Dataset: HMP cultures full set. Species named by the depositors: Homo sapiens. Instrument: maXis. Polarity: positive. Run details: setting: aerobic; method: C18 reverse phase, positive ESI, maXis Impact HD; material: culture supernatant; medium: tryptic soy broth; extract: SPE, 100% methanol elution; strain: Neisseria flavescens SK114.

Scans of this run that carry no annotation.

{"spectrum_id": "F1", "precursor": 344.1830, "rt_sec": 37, "mz": [84.075, 86.090, 110.066, 118.082, 120.076, 122.092, 129.097, 130.083, 175.099, 183.112, 199.107, 200.111, 201.120, 209.093, 211.107, 227.102, 228.104, 229.118, 230.119, 244.140, 244.165, 247.128, 248.131, 263.115, 288.158, 301.050, 326.171, 344.184], "intensity": [20, 19, 25, 4, 9, 7, 6, 9, 5, 23, 58, 6, 9, 5, 8, 100, 14, 41, 10, 6, 9, 22, 8, 4, 5, 4, 9, 94]}

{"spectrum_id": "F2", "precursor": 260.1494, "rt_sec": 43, "mz": [84.038, 84.074, 86.091, 101.066, 101.102, 102.050, 110.067, 115.082, 116.066, 120.077, 121.082, 129.098, 130.046, 130.100, 131.047, 147.072, 165.105, 173.115, 181.133, 186.126, 227.102, 231.149, 244.127, 245.128, 258.165], "intensity": [45, 77, 8, 6, 9, 8, 6, 7, 4, 32, 5, 100, 59, 6, 6, 10, 5, 10, 16, 8, 17, 15, 12, 6, 9]}

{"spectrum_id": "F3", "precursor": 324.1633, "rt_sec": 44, "mz": [84.075, 86.090, 110.066, 112.081, 115.081, 120.077, 129.097, 130.060, 164.089, 167.091, 177.099, 178.088, 183.122, 183.148, 195.082, 200.149, 201.082, 207.111, 210.088, 211.087, 213.086, 229.155, 255.112, 269.160, 272.135, 273.137, 292.162, 301.161], "intensity": [14, 12, 23, 29, 11, 29, 14, 31, 30, 12, 10, 13, 19, 18, 18, 37, 10, 10, 85, 11, 18, 38, 11, 32, 100, 10, 60, 19]}

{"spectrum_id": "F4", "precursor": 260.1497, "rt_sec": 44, "mz": [84.038, 84.074, 86.090, 101.067, 101.101, 104.048, 115.081, 116.066, 120.075, 129.098, 130.045, 130.099, 131.049, 147.073, 147.108, 173.117, 181.131, 195.145, 227.102, 231.145, 244.127, 245.129, 258.159], "intensity": [35, 55, 9, 5, 11, 5, 10, 4, 22, 100, 45, 11, 7, 12, 4, 4, 16, 4, 19, 6, 9, 6, 13]}

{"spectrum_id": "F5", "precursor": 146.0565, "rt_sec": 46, "mz": [91.048, 117.052, 118.060, 119.063, 146.057], "intensity": [13, 12, 99, 6, 100]}

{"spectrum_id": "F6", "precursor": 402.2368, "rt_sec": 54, "mz": [86.090, 87.049, 87.093, 129.099, 130.102, 133.057, 143.116, 146.056, 157.095, 161.104, 171.110, 172.118, 188.072, 215.104, 225.160, 232.129, 233.135, 242.188, 270.181, 271.143, 271.185, 272.121, 289.153, 290.153, 384.216, 385.209, 402.237], "intensity": [55, 5, 5, 19, 5, 100, 8, 5, 13, 4, 54, 7, 6, 12, 19, 70, 5, 11, 59, 5, 7, 6, 38, 7, 5, 14, 64]}

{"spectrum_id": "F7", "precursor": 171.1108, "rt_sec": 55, "mz": [84.949, 86.090, 87.049, 87.076, 97.059, 98.089, 101.024, 110.065, 113.103, 114.085, 114.964, 115.046, 125.104, 126.085, 127.093, 140.031, 142.064, 143.071, 153.117, 154.985, 171.111], "intensity": [1, 17, 1, 1, 4, 6, 1, 1, 2, 4, 2, 2, 2, 3, 4, 1, 1, 1, 1, 1, 100]}

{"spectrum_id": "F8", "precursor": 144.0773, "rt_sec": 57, "mz": [91.049, 97.004, 99.032, 103.056, 104.048, 115.032, 115.048, 117.063, 118.060, 122.016, 127.045, 128.047, 129.057, 133.049, 133.081, 142.061, 144.077], "intensity": [1, 1, 1, 1, 1, 1, 4, 6, 3, 1, 1, 2, 1, 1, 1, 1, 100]}

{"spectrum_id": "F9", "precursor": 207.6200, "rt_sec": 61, "mz": [84.037, 86.090, 101.061, 115.082, 116.091, 130.046, 143.114, 146.055, 147.063, 166.119, 171.110, 189.074], "intensity": [68, 41, 6, 9, 5, 100, 43, 6, 8, 5, 8, 19]}

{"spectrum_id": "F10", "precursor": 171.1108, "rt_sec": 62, "mz": [75.047, 81.063, 84.039, 84.955, 86.090, 87.034, 87.048, 87.095, 88.055, 97.060, 98.086, 108.075, 114.086, 114.107, 115.045, 122.013, 125.104, 126.086, 140.034, 142.059, 142.103, 143.120, 144.114, 148.011, 148.974, 171.111], "intensity": [1, 1, 1, 1, 11, 1, 3, 1, 1, 3, 2, 1, 7, 1, 4, 1, 1, 11, 1, 1, 1, 5, 1, 1, 1, 100]}

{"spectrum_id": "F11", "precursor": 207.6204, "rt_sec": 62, "mz": [84.038, 85.039, 86.090, 101.064, 115.081, 130.046, 132.079, 133.076, 143.116, 144.077, 144.120, 147.060, 171.061, 171.113, 181.096, 189.073, 199.105], "intensity": [74, 6, 36, 10, 27, 100, 5, 4, 25, 4, 6, 7, 4, 8, 4, 30, 10]}

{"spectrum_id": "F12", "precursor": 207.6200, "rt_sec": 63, "mz": [84.039, 86.090, 101.066, 102.046, 115.081, 119.063, 121.085, 130.047, 132.001, 143.116, 143.983, 146.058, 147.061, 160.093, 162.105, 171.113, 189.071, 190.074], "intensity": [88, 43, 12, 5, 27, 8, 4, 100, 5, 35, 4, 11, 19, 7, 5, 12, 14, 6]}

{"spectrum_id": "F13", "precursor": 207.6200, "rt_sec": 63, "mz": [84.038, 85.019, 85.045, 86.090, 87.095, 101.066, 102.016, 115.050, 118.029, 123.095, 130.045, 131.048, 143.126, 144.069, 145.115, 147.058, 148.058, 160.093, 166.119, 183.041, 183.118, 188.078, 189.072, 190.075], "intensity": [49, 4, 8, 43, 9, 5, 7, 7, 6, 4, 100, 11, 6, 9, 5, 16, 5, 4, 4, 4, 7, 5, 35, 6]}

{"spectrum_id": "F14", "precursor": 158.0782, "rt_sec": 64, "mz": [84.038, 85.042, 106.986, 130.039, 158.079], "intensity": [100, 5, 6, 4, 93]}

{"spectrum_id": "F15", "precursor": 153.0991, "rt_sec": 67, "mz": [107.055, 110.076, 122.078, 123.087, 124.087, 125.064, 131.033, 135.087, 136.094, 137.061, 153.099], "intensity": [8, 6, 11, 42, 2, 3, 2, 43, 5, 3, 100]}

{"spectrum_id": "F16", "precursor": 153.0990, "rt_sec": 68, "mz": [92.938, 107.054, 109.063, 109.079, 110.054, 110.076, 119.013, 122.076, 123.088, 125.022, 125.068, 133.073, 134.016, 135.086, 136.088, 153.099], "intensity": [2, 2, 5, 2, 2, 3, 2, 2, 44, 2, 4, 2, 4, 41, 4, 100]}

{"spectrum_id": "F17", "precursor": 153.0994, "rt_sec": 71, "mz": [110.074, 122.075, 123.088, 124.090, 134.106, 135.087, 136.085, 138.076, 150.055, 153.099], "intensity": [3, 6, 26, 2, 1, 21, 4, 2, 2, 100]}

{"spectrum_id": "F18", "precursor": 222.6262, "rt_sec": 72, "mz": [84.038, 84.074, 86.090, 87.094, 96.075, 104.048, 115.081, 120.077, 128.063, 128.096, 129.059, 130.045, 131.051, 131.076, 132.074, 134.059, 150.097, 157.134, 159.088, 166.059, 173.126, 174.074, 176.065, 189.131, 198.967, 199.130, 201.061, 201.122], "intensity": [89, 12, 36, 12, 7, 14, 13, 10, 9, 9, 8, 100, 12, 8, 7, 8, 7, 8, 8, 7, 63, 16, 8, 7, 7, 12, 7, 24]}

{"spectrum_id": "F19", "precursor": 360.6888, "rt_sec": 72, "mz": [84.074, 86.091, 110.067, 116.064, 120.074, 129.100, 152.079, 156.077, 157.100, 157.132, 166.058, 175.104, 185.128, 187.121, 223.157, 226.116, 235.117, 244.130, 249.059, 253.098, 273.119, 289.158, 308.139, 330.113, 332.093, 333.085, 359.188, 360.688], "intensity": [54, 53, 63, 60, 11, 43, 11, 20, 17, 17, 13, 14, 25, 11, 18, 11, 13, 21, 18, 14, 11, 36, 11, 12, 22, 12, 20, 100]}

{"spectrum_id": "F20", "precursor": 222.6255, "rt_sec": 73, "mz": [84.038, 86.091, 101.067, 102.047, 104.044, 115.083, 128.066, 130.047, 133.027, 136.095, 147.073, 150.056, 157.133, 166.123, 173.125, 174.074, 176.071, 179.112, 196.122, 197.130, 201.122], "intensity": [39, 25, 7, 4, 4, 19, 13, 100, 6, 11, 5, 14, 7, 5, 35, 17, 7, 4, 4, 11, 30]}

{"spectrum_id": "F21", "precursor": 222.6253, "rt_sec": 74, "mz": [84.039, 86.089, 87.049, 102.051, 104.044, 115.081, 120.076, 122.013, 128.101, 130.047, 131.051, 132.037, 133.026, 136.095, 138.089, 148.107, 150.058, 158.089, 159.045, 173.127, 174.075, 176.070, 177.115, 192.115, 197.125, 201.123, 202.126, 210.223], "intensity": [55, 63, 6, 6, 9, 15, 7, 6, 11, 100, 5, 6, 22, 12, 6, 6, 10, 7, 6, 50, 14, 13, 6, 7, 15, 35, 13, 7]}

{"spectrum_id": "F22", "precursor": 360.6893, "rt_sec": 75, "mz": [84.039, 84.075, 86.091, 106.045, 110.068, 116.066, 120.076, 122.071, 129.099, 142.121, 152.078, 156.073, 157.130, 176.117, 189.124, 199.179, 226.118, 244.130, 251.150, 262.121, 289.162, 303.158, 322.178, 340.077, 340.176, 352.183, 355.163, 360.687], "intensity": [13, 33, 26, 7, 69, 100, 12, 7, 58, 8, 19, 14, 8, 23, 8, 12, 17, 24, 16, 7, 35, 19, 14, 7, 7, 8, 12, 80]}

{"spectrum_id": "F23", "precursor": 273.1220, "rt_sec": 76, "mz": [84.038, 85.020, 86.090, 87.092, 110.066, 116.065, 120.077, 125.066, 127.082, 129.098, 130.046, 130.062, 132.076, 153.048, 155.077, 159.087, 170.051, 175.119, 176.081, 177.083, 186.122, 219.105, 221.102, 230.129, 256.144, 259.118, 266.125, 270.103], "intensity": [48, 68, 100, 14, 58, 80, 25, 42, 13, 13, 16, 53, 29, 16, 19, 53, 21, 15, 15, 16, 17, 39, 15, 17, 45, 24, 38, 15]}

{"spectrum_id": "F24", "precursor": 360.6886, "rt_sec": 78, "mz": [83.054, 84.038, 84.074, 86.088, 110.066, 116.065, 117.068, 120.076, 129.099, 130.087, 156.074, 166.058, 176.115, 181.060, 194.113, 226.117, 233.140, 235.118, 244.129, 251.152, 253.129, 281.161, 289.158, 303.156, 351.680, 352.172, 355.173, 360.686], "intensity": [9, 17, 39, 12, 82, 78, 9, 9, 68, 7, 6, 6, 11, 6, 6, 23, 8, 8, 6, 9, 9, 7, 40, 21, 7, 6, 8, 100]}

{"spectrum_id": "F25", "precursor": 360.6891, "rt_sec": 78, "mz": [84.038, 84.075, 86.089, 88.034, 110.066, 116.066, 117.069, 129.099, 132.074, 155.074, 156.061, 159.089, 166.059, 176.115, 181.059, 209.087, 226.116, 235.125, 239.149, 251.152, 252.157, 289.160, 303.158, 305.671, 312.162, 352.185, 355.160, 360.689], "intensity": [20, 30, 20, 7, 70, 100, 6, 50, 5, 6, 6, 9, 7, 17, 12, 6, 16, 8, 6, 11, 6, 32, 14, 4, 9, 7, 6, 61]}

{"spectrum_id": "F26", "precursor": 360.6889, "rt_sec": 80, "mz": [83.052, 84.037, 84.074, 85.077, 86.090, 110.066, 111.085, 116.066, 117.069, 120.077, 129.098, 130.062, 159.089, 166.059, 189.125, 207.149, 226.118, 235.118, 248.158, 251.151, 289.161, 303.158, 312.165, 351.682, 352.176, 355.158, 360.690], "intensity": [5, 7, 31, 5, 14, 59, 4, 100, 5, 6, 50, 4, 8, 6, 9, 5, 12, 7, 6, 7, 34, 13, 7, 4, 5, 5, 79]}

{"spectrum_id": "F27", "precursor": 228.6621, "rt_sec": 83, "mz": [84.074, 85.076, 86.090, 101.099, 110.064, 112.085, 116.066, 117.069, 127.076, 129.099, 130.098, 138.122, 148.121, 157.096, 157.132, 183.150, 184.147, 197.067, 197.168, 200.172, 210.078, 210.153, 211.144, 227.099, 227.141], "intensity": [98, 5, 46, 8, 7, 5, 100, 14, 4, 92, 11, 6, 6, 4, 24, 13, 5, 4, 5, 6, 6, 9, 5, 9, 6]}

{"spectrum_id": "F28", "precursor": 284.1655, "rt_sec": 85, "mz": [83.054, 84.036, 84.075, 86.090, 87.091, 95.043, 101.062, 107.053, 110.066, 116.066, 117.067, 122.071, 126.089, 129.099, 131.114, 136.073, 138.066, 142.081, 149.107, 156.077, 156.119, 191.074, 209.087, 227.111, 234.141, 235.115, 244.082, 272.142], "intensity": [10, 33, 23, 95, 16, 7, 11, 11, 100, 77, 14, 10, 8, 25, 22, 9, 10, 8, 7, 24, 7, 11, 8, 9, 11, 22, 7, 12]}

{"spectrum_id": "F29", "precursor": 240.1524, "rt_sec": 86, "mz": [86.090, 110.066, 111.070, 156.074, 157.075, 166.058, 179.094, 199.179, 200.179, 207.121, 211.136, 223.141, 235.118, 236.123], "intensity": [100, 57, 8, 100, 9, 4, 4, 17, 4, 7, 7, 5, 20, 5]}

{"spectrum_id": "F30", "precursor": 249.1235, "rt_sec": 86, "mz": [84.075, 86.090, 91.048, 92.049, 112.079, 115.041, 120.076, 121.077, 125.080, 146.057, 147.056, 156.076, 158.092, 160.108, 167.089, 168.073, 175.048, 175.085, 175.121, 176.103, 186.094, 192.102, 203.119, 204.125, 205.108, 229.138, 231.066, 231.111], "intensity": [13, 24, 100, 10, 6, 6, 79, 7, 7, 23, 8, 6, 10, 27, 6, 6, 6, 22, 18, 21, 12, 7, 72, 7, 9, 8, 10, 43]}
